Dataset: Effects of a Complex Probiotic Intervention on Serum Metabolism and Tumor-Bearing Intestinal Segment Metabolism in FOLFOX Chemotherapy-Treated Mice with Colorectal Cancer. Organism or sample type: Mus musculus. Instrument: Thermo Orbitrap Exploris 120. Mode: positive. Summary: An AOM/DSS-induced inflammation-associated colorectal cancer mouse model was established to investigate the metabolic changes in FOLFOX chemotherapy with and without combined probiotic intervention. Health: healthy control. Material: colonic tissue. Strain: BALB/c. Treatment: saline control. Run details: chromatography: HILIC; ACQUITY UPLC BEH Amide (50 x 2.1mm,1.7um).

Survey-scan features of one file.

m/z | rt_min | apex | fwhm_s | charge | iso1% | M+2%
298.114 | 2.11 | 3.9e5 | 4 | - | - | -
166.073 | 2.11 | 3.0e5 | 4 | - | - | -
298.176 | 2.11 | 2.4e5 | 9 | - | - | -
295.074 | 2.11 | 2.2e5 | 7 | - | - | -
316.042 | 2.11 | 2.1e5 | 14 | - | - | -
370.259 | 2.11 | 2.0e5 | 3 | - | - | -
162.055 | 2.11 | 1.8e5 | 5 | - | - | -
163.050 | 2.12 | 1.2e6 | 26 | 1 | 9 | -
267.134 | 2.12 | 6.3e5 | 3 | - | - | -
554.382 | 2.12 | 3.8e5 | 4 | - | - | -
216.113 | 2.12 | 3.8e5 | 3 | - | - | -
87.055 | 2.12 | 2.9e5 | 20 | - | - | -
130.159 | 2.12 | 2.9e5 | 28 | - | - | -
199.086 | 2.12 | 1.8e5 | 3 | - | - | -
127.098 | 2.13 | 2.1e6 | 3 | - | - | -
113.046 | 2.13 | 4.1e5 | 26 | - | - | -
139.915 | 2.13 | 3.3e5 | 24 | - | - | -
88.076 | 2.13 | 3.1e5 | 21 | - | - | -
112.058 | 2.13 | 2.1e5 | 13 | - | - | -
268.104 | 2.13 | 2.0e5 | 16 | - | - | -
194.154 | 2.14 | 5.2e5 | 3 | - | - | -
123.941 | 2.14 | 4.5e5 | 24 | - | - | -
125.071 | 2.14 | 2.4e5 | 29 | - | - | -
169.060 | 2.14 | 2.0e5 | 18 | - | - | -
291.097 | 2.15 | 1.4e6 | 4 | 1 | 13 | -
165.066 | 2.15 | 9.1e5 | 28 | - | - | -
340.137 | 2.15 | 3.3e5 | 3 | - | - | -
346.259 | 2.15 | 3.1e5 | 3 | - | - | -
208.918 | 2.15 | 1.9e5 | 7 | - | - | -
203.139 | 2.17 | 1.8e6 | 3 | 1 | 10 | -
152.070 | 2.17 | 7.6e5 | 5 | - | - | -
97.040 | 2.17 | 3.6e5 | 15 | - | - | -
526.387 | 2.18 | 1.8e6 | 3 | 1 | 30 | -
233.149 | 2.18 | 9.3e5 | 3 | - | - | -
330.227 | 2.18 | 7.4e5 | 3 | - | - | -
538.387 | 2.18 | 7.4e5 | 3 | - | - | -
200.128 | 2.18 | 7.0e5 | 14 | - | - | -
230.138 | 2.18 | 6.4e5 | 14 | 1 | 13 | -
141.138 | 2.18 | 3.4e5 | 19 | - | - | -
272.185 | 2.18 | 2.9e5 | 5 | - | - | -
196.144 | 2.18 | 2.6e5 | 15 | - | - | -
237.123 | 2.18 | 2.6e5 | 4 | - | - | -
436.282 | 2.18 | 2.5e5 | 5 | - | - | -
74.060 | 2.18 | 2.3e5 | 32 | - | - | -
512.174 | 2.19 | 2.3e6 | 5 | 1 | 28 | 5
509.160 | 2.19 | 1.3e6 | 3 | 1 | 25 | -
253.118 | 2.19 | 1.2e6 | 3 | 1 | 11 | -
351.052 | 2.19 | 5.5e5 | 4 | - | - | -
176.139 | 2.19 | 4.2e5 | 22 | - | - | -
329.182 | 2.19 | 4.1e5 | 9 | - | - | -
326.083 | 2.19 | 3.3e5 | 3 | - | - | -
277.154 | 2.19 | 2.8e5 | 5 | - | - | -
738.448 | 2.19 | 2.1e5 | 6 | 2 | 48 | -
452.005 | 2.19 | 1.9e5 | 3 | - | - | -
531.186 | 2.19 | 1.9e5 | 3 | - | - | -
83.060 | 2.20 | 2.6e6 | 30 | - | - | -
202.097 | 2.20 | 1.6e6 | 3 | 1 | 11 | -
185.071 | 2.20 | 1.0e6 | 3 | - | - | -
584.429 | 2.20 | 8.0e5 | 3 | - | - | -
357.152 | 2.20 | 7.3e5 | 4 | 1 | 15 | -
367.026 | 2.20 | 6.8e5 | 4 | - | - | -
486.319 | 2.20 | 4.1e5 | 3 | - | - | -
546.353 | 2.20 | 3.9e5 | 3 | - | - | -
534.155 | 2.20 | 3.6e5 | 3 | - | - | -
525.134 | 2.20 | 3.4e5 | 3 | - | - | -
150.077 | 2.20 | 3.2e5 | 5 | - | - | -
348.066 | 2.20 | 2.7e5 | 5 | - | - | -
342.061 | 2.20 | 2.4e5 | 3 | - | - | -
400.269 | 2.20 | 2.3e5 | 3 | - | - | -
179.118 | 2.20 | 2.2e5 | 32 | - | - | -
318.202 | 2.20 | 1.8e5 | 5 | - | - | -
582.413 | 2.21 | 1.7e6 | 3 | 1 | 31 | -
512.371 | 2.21 | 1.2e6 | 3 | - | - | -
190.144 | 2.21 | 6.0e5 | 3 | - | - | -
144.065 | 2.21 | 4.9e5 | 5 | - | - | -
101.107 | 2.21 | 2.7e5 | 21 | - | - | -
522.356 | 2.21 | 2.5e5 | 3 | - | - | -
164.082 | 2.21 | 2.4e5 | 22 | - | - | -
402.285 | 2.21 | 2.0e5 | 3 | - | - | -
510.356 | 2.22 | 1.2e6 | 3 | 1 | 28 | -
263.139 | 2.22 | 7.0e5 | 6 | 1 | 16 | -
144.138 | 2.22 | 6.0e5 | 25 | - | - | -
149.071 | 2.22 | 3.7e5 | 26 | - | - | -
135.066 | 2.22 | 2.6e5 | 14 | - | - | -
180.102 | 2.22 | 2.6e5 | 19 | - | - | -
113.107 | 2.22 | 1.8e5 | 24 | - | - | -
556.397 | 2.23 | 2.7e6 | 3 | 1 | 27 | -
88.087 | 2.23 | 2.2e6 | 3 | - | - | -
102.066 | 2.23 | 1.9e6 | 10 | 1 | 3 | -
520.337 | 2.23 | 5.1e5 | 3 | - | - | -
344.243 | 2.23 | 3.4e5 | 3 | - | - | -
258.054 | 2.23 | 3.3e5 | 10 | - | - | -
155.118 | 2.23 | 2.8e5 | 27 | - | - | -
248.103 | 2.24 | 9.5e5 | 3 | - | - | -
258.170 | 2.24 | 9.5e5 | 4 | 1 | 13 | -
496.341 | 2.24 | 8.6e5 | 4 | 1 | 26 | -
482.325 | 2.24 | 7.9e5 | 3 | 1 | 27 | -
346.259 | 2.24 | 7.8e5 | 3 | - | - | -
122.081 | 2.24 | 7.7e5 | 32 | - | - | -
484.340 | 2.24 | 4.9e5 | 3 | 1 | 26 | -
141.113 | 2.24 | 4.7e5 | 18 | - | - | -
328.212 | 2.24 | 3.3e5 | 4 | - | - | -
102.091 | 2.26 | 1.7e6 | 21 | 1 | 5 | -
190.086 | 2.26 | 6.1e5 | 2 | - | - | -
207.113 | 2.26 | 5.3e5 | 3 | - | - | -
122.071 | 2.26 | 3.5e5 | 20 | - | - | -
178.071 | 2.26 | 2.1e5 | 29 | - | - | -
144.982 | 2.26 | 2.0e5 | 24 | - | - | -
428.301 | 2.26 | 2.0e5 | 3 | - | - | -
129.102 | 2.27 | 9.4e5 | 4 | - | - | -
140.118 | 2.27 | 8.8e5 | 24 | - | - | -
107.967 | 2.27 | 5.9e5 | 25 | - | - | -
396.176 | 2.27 | 4.6e5 | 5 | 1 | 20 | -
470.324 | 2.27 | 2.9e5 | 4 | - | - | -
123.091 | 2.27 | 1.9e5 | 5 | - | - | -
456.309 | 2.28 | 8.4e5 | 3 | - | - | -
87.092 | 2.28 | 2.4e5 | 12 | - | - | -
114.102 | 2.28 | 1.8e5 | 3 | - | - | -
258.108 | 2.29 | 3.1e6 | 4 | 1 | 11 | -
318.227 | 2.29 | 7.9e5 | 3 | - | - | -
126.066 | 2.29 | 7.5e5 | 4 | - | - | -
251.106 | 2.29 | 4.6e5 | 5 | - | - | -
328.223 | 2.29 | 3.8e5 | 6 | 1 | 17 | -
170.129 | 2.29 | 3.4e5 | 5 | - | - | -
103.061 | 2.29 | 3.3e5 | 18 | - | - | -
118.122 | 2.29 | 2.4e5 | 3 | - | - | -
514.351 | 2.29 | 2.4e5 | 3 | - | - | -
70.065 | 2.30 | 6.9e5 | 4 | - | - | -
204.086 | 2.30 | 6.8e5 | 7 | - | - | -
112.087 | 2.30 | 6.2e5 | 3 | - | - | -
458.297 | 2.30 | 4.4e5 | 3 | - | - | -
222.097 | 2.30 | 3.0e5 | 9 | - | - | -
187.047 | 2.30 | 2.6e5 | 23 | - | - | -
186.076 | 2.30 | 2.4e5 | 7 | - | - | -
127.098 | 2.31 | 3.0e6 | 6 | - | - | -
182.027 | 2.31 | 1.2e6 | 3 | - | - | -
260.053 | 2.31 | 8.9e5 | 7 | 1 | 9 | -
572.298 | 2.31 | 6.6e5 | 3 | 1 | 30 | -
574.314 | 2.31 | 4.4e5 | 3 | 1 | 25 | -
196.097 | 2.31 | 3.4e5 | 3 | - | - | -
245.099 | 2.31 | 2.2e5 | 3 | - | - | -
332.243 | 2.33 | 1.4e6 | 3 | 1 | 17 | -
176.082 | 2.33 | 1.1e6 | 7 | 1 | 11 | -
592.265 | 2.33 | 5.5e5 | 3 | 1 | 29 | -
253.118 | 2.33 | 4.8e5 | 3 | - | - | -
508.303 | 2.33 | 3.7e5 | 3 | - | - | -
608.238 | 2.33 | 3.0e5 | 3 | - | - | -
304.087 | 2.33 | 2.5e5 | 6 | - | - | -
323.040 | 2.33 | 2.1e5 | 8 | - | - | -
89.071 | 2.33 | 2.1e5 | 30 | - | - | -
320.065 | 2.33 | 1.9e5 | 6 | - | - | -
229.154 | 2.34 | 1.2e6 | 7 | 1 | 12 | -
159.055 | 2.34 | 9.9e5 | 7 | 1 | 8 | -
233.149 | 2.34 | 8.5e5 | 3 | - | - | -
546.282 | 2.34 | 7.4e5 | 3 | 1 | 26 | -
112.062 | 2.34 | 5.3e5 | 25 | - | - | -
199.144 | 2.34 | 3.1e5 | 18 | - | - | -
211.039 | 2.34 | 2.9e5 | 4 | - | - | -
233.113 | 2.34 | 2.3e5 | 3 | - | - | -
176.029 | 2.34 | 2.3e5 | 4 | - | - | -
259.069 | 2.35 | 1.8e6 | 7 | - | - | -
524.298 | 2.35 | 1.3e6 | 3 | 1 | 27 | -
128.082 | 2.35 | 5.6e5 | 24 | - | - | -
662.330 | 2.35 | 3.9e5 | 3 | - | - | -
137.065 | 2.35 | 3.8e5 | 20 | - | - | -
263.175 | 2.35 | 3.0e5 | 10 | - | - | -
216.077 | 2.35 | 2.5e5 | 4 | - | - | -
364.129 | 2.35 | 2.4e5 | 3 | - | - | -
645.303 | 2.35 | 2.0e5 | 3 | - | - | -
162.112 | 2.35 | 1.9e5 | 5 | - | - | -
385.274 | 2.35 | 1.9e5 | 3 | - | - | -
203.085 | 2.35 | 1.8e5 | 3 | - | - | -
217.166 | 2.36 | 1.9e6 | 4 | 1 | 9 | -
298.097 | 2.36 | 1.6e6 | 28 | 1 | 12 | 4
238.093 | 2.36 | 1.3e6 | 3 | - | - | -
482.288 | 2.36 | 1.1e6 | 3 | 1 | 28 | -
224.113 | 2.36 | 8.7e5 | 4 | - | - | -
326.146 | 2.36 | 7.0e5 | 3 | - | - | -
146.117 | 2.36 | 6.6e5 | 4 | - | - | -
260.075 | 2.36 | 6.2e5 | 3 | - | - | -
638.330 | 2.36 | 4.6e5 | 3 | - | - | -
401.287 | 2.36 | 4.3e5 | 3 | - | - | -
621.304 | 2.36 | 4.1e5 | 3 | - | - | -
151.086 | 2.36 | 3.8e5 | 13 | - | - | -
276.049 | 2.36 | 3.5e5 | 4 | - | - | -
583.324 | 2.36 | 3.5e5 | 3 | - | - | -
206.102 | 2.36 | 3.3e5 | 3 | - | - | -
402.285 | 2.36 | 3.0e5 | 3 | - | - | -
374.254 | 2.36 | 2.7e5 | 3 | - | - | -
313.108 | 2.36 | 2.5e5 | 22 | - | - | -
212.139 | 2.36 | 2.3e5 | 10 | - | - | -
400.269 | 2.36 | 2.0e5 | 3 | - | - | -
356.183 | 2.36 | 1.9e5 | 3 | - | - | -
220.083 | 2.36 | 1.8e5 | 7 | - | - | -
318.227 | 2.37 | 2.6e6 | 3 | 1 | 17 | -
268.152 | 2.37 | 5.7e5 | 4 | - | - | -
330.228 | 2.37 | 5.2e5 | 3 | - | - | -
187.096 | 2.37 | 4.0e5 | 3 | - | - | -
85.028 | 2.37 | 2.6e5 | 5 | - | - | -
158.154 | 2.37 | 2.5e5 | 23 | - | - | -
522.283 | 2.37 | 2.4e5 | 3 | - | - | -
314.092 | 2.37 | 2.3e5 | 18 | - | - | -
284.126 | 2.37 | 2.1e5 | 4 | - | - | -
495.297 | 2.37 | 2.1e5 | 4 | - | - | -
287.943 | 2.37 | 1.9e5 | 8 | - | - | -
85.030 | 2.37 | 1.9e5 | 3 | - | - | -
271.970 | 2.38 | 5.8e5 | 16 | - | - | -
175.086 | 2.38 | 5.6e5 | 6 | - | - | -
160.097 | 2.38 | 5.3e5 | 4 | - | - | -
255.996 | 2.38 | 4.9e5 | 16 | - | - | -
227.139 | 2.38 | 3.6e5 | 5 | - | - | -
261.144 | 2.38 | 1.9e5 | 3 | - | - | -
266.139 | 2.39 | 1.0e6 | 3 | - | - | -
161.071 | 2.39 | 9.5e5 | 13 | - | - | -
99.055 | 2.39 | 7.1e5 | 26 | - | - | -
192.113 | 2.39 | 4.9e5 | 5 | - | - | -
223.094 | 2.39 | 4.5e5 | 10 | - | - | -
172.063 | 2.39 | 3.9e5 | 5 | - | - | -
191.095 | 2.39 | 3.0e5 | 5 | - | - | -
130.097 | 2.40 | 2.4e6 | 8 | 1 | 5 | -
84.081 | 2.40 | 1.1e6 | 22 | 1 | 8 | -
548.297 | 2.40 | 6.3e5 | 3 | - | - | -
170.129 | 2.40 | 3.3e5 | 11 | - | - | -
564.270 | 2.40 | 3.1e5 | 3 | - | - | -
100.076 | 2.40 | 2.6e5 | 24 | - | - | -
302.218 | 2.40 | 2.5e5 | 6 | - | - | -
460.426 | 2.42 | 6.2e5 | 3 | - | - | -
274.165 | 2.42 | 3.2e5 | 3 | - | - | -
316.212 | 2.42 | 2.6e5 | 3 | - | - | -
161.103 | 2.42 | 1.9e5 | 14 | - | - | -
184.003 | 2.43 | 6.8e5 | 17 | - | - | -
168.025 | 2.43 | 5.2e5 | 15 | 1 | 12 | 17
130.050 | 2.43 | 3.7e5 | 4 | - | - | -
104.992 | 2.43 | 3.6e5 | 16 | - | - | -
180.978 | 2.43 | 2.5e5 | 13 | - | - | -
126.022 | 2.43 | 2.0e5 | 19 | - | - | -
224.089 | 2.43 | 2.0e5 | 6 | - | - | -
510.319 | 2.44 | 6.9e5 | 3 | 1 | 26 | -
512.335 | 2.44 | 2.8e5 | 3 | - | - | -
225.084 | 2.44 | 2.1e5 | 4 | - | - | -
217.097 | 2.44 | 2.1e5 | 4 | - | - | -
170.081 | 2.45 | 2.9e6 | 4 | 1 | 9 | -
432.395 | 2.45 | 2.9e6 | 3 | 1 | 28 | -
188.176 | 2.45 | 1.6e6 | 32 | - | - | -
583.324 | 2.45 | 8.4e5 | 3 | 1 | 31 | -
256.140 | 2.45 | 7.3e5 | 7 | 1 | 9 | -
118.122 | 2.45 | 6.2e5 | 4 | - | - | -
205.104 | 2.45 | 5.8e5 | 3 | - | - | -
601.335 | 2.45 | 5.6e5 | 3 | - | - | -
90.055 | 2.45 | 3.6e5 | 34 | - | - | -
130.122 | 2.45 | 2.1e5 | 13 | - | - | -
498.283 | 2.45 | 2.0e5 | 3 | - | - | -
436.427 | 2.45 | 1.8e5 | 3 | - | - | -
156.113 | 2.45 | 1.8e5 | 11 | - | - | -
302.196 | 2.46 | 2.3e6 | 3 | 1 | 17 | -
72.081 | 2.46 | 1.5e6 | 18 | 1 | 6 | -
146.165 | 2.46 | 1.4e6 | 11 | - | - | -
90.091 | 2.46 | 1.2e6 | 5 | - | - | -
89.107 | 2.46 | 1.1e6 | 18 | - | - | -
434.411 | 2.46 | 9.6e5 | 3 | 1 | 34 | -
256.097 | 2.46 | 8.1e5 | 3 | 1 | 18 | -
185.128 | 2.46 | 5.0e5 | 11 | - | - | -
111.016 | 2.46 | 4.6e5 | 9 | - | - | -
226.024 | 2.46 | 4.5e5 | 3 | - | - | -
134.032 | 2.46 | 4.4e5 | 11 | - | - | -
270.059 | 2.46 | 4.3e5 | 3 | - | - | -
286.036 | 2.46 | 3.4e5 | 3 | - | - | -
175.001 | 2.46 | 2.8e5 | 7 | - | - | -
225.207 | 2.46 | 2.2e5 | 33 | - | - | -
159.028 | 2.46 | 1.9e5 | 14 | - | - | -
244.154 | 2.47 | 3.0e6 | 4 | 1 | 13 | -
203.139 | 2.47 | 1.6e6 | 3 | - | - | -
103.054 | 2.47 | 1.3e6 | 3 | - | - | -
369.112 | 2.47 | 1.2e6 | 3 | - | - | -
248.077 | 2.47 | 9.9e5 | 4 | 1 | 14 | -
398.230 | 2.47 | 9.3e5 | 4 | 1 | 17 | -
149.060 | 2.47 | 9.1e5 | 3 | - | - | -
210.050 | 2.47 | 8.5e5 | 3 | - | - | -
345.213 | 2.47 | 7.6e5 | 3 | - | - | -
85.076 | 2.47 | 6.6e5 | 11 | - | - | -
264.054 | 2.47 | 6.3e5 | 3 | - | - | -
484.303 | 2.47 | 6.0e5 | 3 | - | - | -
131.049 | 2.47 | 5.6e5 | 4 | - | - | -
302.064 | 2.47 | 5.3e5 | 6 | - | - | -
167.083 | 2.47 | 4.8e5 | 4 | - | - | -
391.093 | 2.47 | 4.0e5 | 3 | - | - | -
150.006 | 2.47 | 3.8e5 | 7 | - | - | -
260.053 | 2.47 | 3.8e5 | 5 | - | - | -
190.086 | 2.47 | 3.4e5 | 3 | - | - | -
289.103 | 2.47 | 3.3e5 | 3 | - | - | -
295.097 | 2.47 | 3.3e5 | 21 | - | - | -
286.089 | 2.47 | 3.2e5 | 7 | - | - | -
156.149 | 2.47 | 3.1e5 | 18 | - | - | -
103.123 | 2.47 | 3.0e5 | 7 | - | - | -
373.281 | 2.47 | 2.9e5 | 3 | - | - | -
118.065 | 2.47 | 2.8e5 | 6 | - | - | -
282.027 | 2.47 | 2.2e5 | 3 | - | - | -
301.150 | 2.47 | 2.0e5 | 3 | - | - | -
312.116 | 2.47 | 2.0e5 | 6 | - | - | -
162.055 | 2.47 | 1.8e5 | 7 | - | - | -
99.092 | 2.48 | 1.8e6 | 8 | 1 | 5 | -
750.418 | 2.48 | 1.7e6 | 3 | - | - | -
607.321 | 2.48 | 1.7e6 | 3 | 1 | 28 | -
567.190 | 2.48 | 1.2e6 | 3 | - | - | -
371.124 | 2.48 | 8.7e5 | 3 | 1 | 19 | -
623.294 | 2.48 | 8.5e5 | 3 | - | - | -
589.172 | 2.48 | 7.5e5 | 3 | - | - | -
153.054 | 2.48 | 3.7e5 | 4 | - | - | -
410.189 | 2.48 | 3.5e5 | 3 | - | - | -
204.159 | 2.48 | 3.4e5 | 3 | - | - | -
153.041 | 2.48 | 3.3e5 | 4 | - | - | -
114.091 | 2.48 | 3.3e5 | 13 | - | - | -
342.152 | 2.48 | 3.0e5 | 3 | - | - | -
128.095 | 2.48 | 3.0e5 | 9 | - | - | -
332.181 | 2.48 | 2.5e5 | 3 | - | - | -
328.063 | 2.48 | 2.5e5 | 3 | - | - | -
147.113 | 2.48 | 2.2e5 | 9 | - | - | -
159.113 | 2.48 | 2.2e5 | 18 | - | - | -
186.112 | 2.48 | 1.9e5 | 8 | - | - | -
189.179 | 2.48 | 1.8e5 | 17 | - | - | -
408.395 | 2.49 | 1.5e6 | 3 | 1 | 29 | -
192.102 | 2.49 | 8.5e5 | 4 | - | - | -
228.026 | 2.49 | 4.7e5 | 7 | - | - | -
206.045 | 2.49 | 3.6e5 | 5 | - | - | -
482.360 | 2.49 | 2.7e5 | 6 | - | - | -
358.208 | 2.49 | 2.6e5 | 3 | - | - | -
206.063 | 2.49 | 2.5e5 | 13 | - | - | -
225.123 | 2.49 | 2.4e5 | 7 | - | - | -
207.076 | 2.49 | 1.9e5 | 11 | - | - | -
158.117 | 2.51 | 3.0e6 | 3 | 1 | 9 | -
219.134 | 2.51 | 2.1e6 | 5 | 1 | 10 | -
337.139 | 2.51 | 9.1e5 | 4 | 1 | 23 | -
314.207 | 2.51 | 5.5e5 | 4 | - | - | -
215.139 | 2.51 | 5.2e5 | 4 | - | - | -
116.070 | 2.51 | 4.7e5 | 35 | - | - | -
220.108 | 2.51 | 4.5e5 | 7 | - | - | -
312.005 | 2.51 | 2.9e5 | 5 | - | - | -
299.031 | 2.51 | 2.8e5 | 6 | - | - | -
288.070 | 2.51 | 2.3e5 | 21 | - | - | -
376.153 | 2.51 | 2.3e5 | 5 | - | - | -
192.123 | 2.51 | 2.2e5 | 11 | - | - | -
383.085 | 2.51 | 2.0e5 | 4 | - | - | -
480.344 | 2.51 | 1.9e5 | 5 | - | - | -
294.144 | 2.52 | 2.8e6 | 3 | 1 | 17 | -
175.119 | 2.52 | 2.3e6 | 7 | 1 | 8 | -
581.306 | 2.52 | 1.7e6 | 3 | - | - | -
384.395 | 2.52 | 1.4e6 | 3 | - | - | -
342.168 | 2.52 | 1.2e6 | 4 | 1 | 17 | -
133.099 | 2.52 | 1.0e6 | 3 | - | - | -
332.101 | 2.52 | 9.4e5 | 3 | - | - | -
255.119 | 2.52 | 8.8e5 | 5 | - | - | -
170.060 | 2.52 | 8.5e5 | 3 | - | - | -
159.091 | 2.52 | 8.5e5 | 3 | - | - | -
352.977 | 2.52 | 7.8e5 | 3 | - | - | -
173.081 | 2.52 | 7.6e5 | 3 | - | - | -
275.010 | 2.52 | 6.9e5 | 4 | - | - | -
254.136 | 2.52 | 6.5e5 | 3 | - | - | -
258.054 | 2.52 | 6.4e5 | 6 | - | - | -
365.078 | 2.52 | 6.2e5 | 3 | - | - | -
313.037 | 2.52 | 6.2e5 | 5 | - | - | -
349.101 | 2.52 | 6.1e5 | 3 | - | - | -
316.127 | 2.52 | 5.7e5 | 3 | - | - | -
85.028 | 2.52 | 5.1e5 | 3 | - | - | -
387.987 | 2.52 | 4.8e5 | 3 | - | - | -
176.065 | 2.52 | 4.4e5 | 5 | - | - | -
335.128 | 2.52 | 4.2e5 | 3 | - | - | -
244.000 | 2.52 | 4.1e5 | 5 | - | - | -
85.030 | 2.52 | 4.1e5 | 3 | - | - | -
270.110 | 2.52 | 3.8e5 | 3 | - | - | -
358.036 | 2.52 | 3.6e5 | 5 | - | - | -
462.077 | 2.52 | 3.6e5 | 3 | - | - | -
134.114 | 2.52 | 3.4e5 | 3 | - | - | -
345.026 | 2.52 | 3.1e5 | 5 | - | - | -
368.952 | 2.52 | 3.0e5 | 3 | - | - | -
508.376 | 2.52 | 3.0e5 | 6 | - | - | -
156.077 | 2.52 | 2.8e5 | 7 | - | - | -
402.233 | 2.52 | 2.8e5 | 3 | - | - | -
173.128 | 2.52 | 2.7e5 | 5 | - | - | -
352.119 | 2.52 | 2.6e5 | 2 | - | - | -
348.206 | 2.52 | 2.5e5 | 3 | - | - | -
703.574 | 2.52 | 2.5e5 | 6 | - | - | -
326.193 | 2.52 | 2.4e5 | 3 | - | - | -
144.081 | 2.52 | 2.4e5 | 5 | - | - | -
340.158 | 2.52 | 2.3e5 | 3 | - | - | -
293.078 | 2.52 | 2.2e5 | 7 | - | - | -
398.205 | 2.52 | 2.2e5 | 4 | - | - | -
315.005 | 2.52 | 2.2e5 | 4 | - | - | -
266.053 | 2.52 | 2.0e5 | 5 | - | - | -
329.211 | 2.52 | 2.0e5 | 3 | - | - | -
319.042 | 2.52 | 1.9e5 | 6 | - | - | -
147.076 | 2.52 | 1.8e5 | 3 | - | - | -
360.177 | 2.52 | 1.8e5 | 4 | - | - | -
429.270 | 2.52 | 1.8e5 | 5 | - | - | -
205.061 | 2.53 | 2.7e6 | 13 | - | - | -
209.092 | 2.53 | 2.6e6 | 3 | 1 | 13 | -
198.974 | 2.53 | 1.8e6 | 5 | - | - | -
74.071 | 2.53 | 1.7e6 | 4 | - | - | -
320.127 | 2.53 | 1.5e6 | 3 | - | - | -
182.081 | 2.53 | 1.1e6 | 3 | - | - | -
214.948 | 2.53 | 1.1e6 | 5 | - | - | -
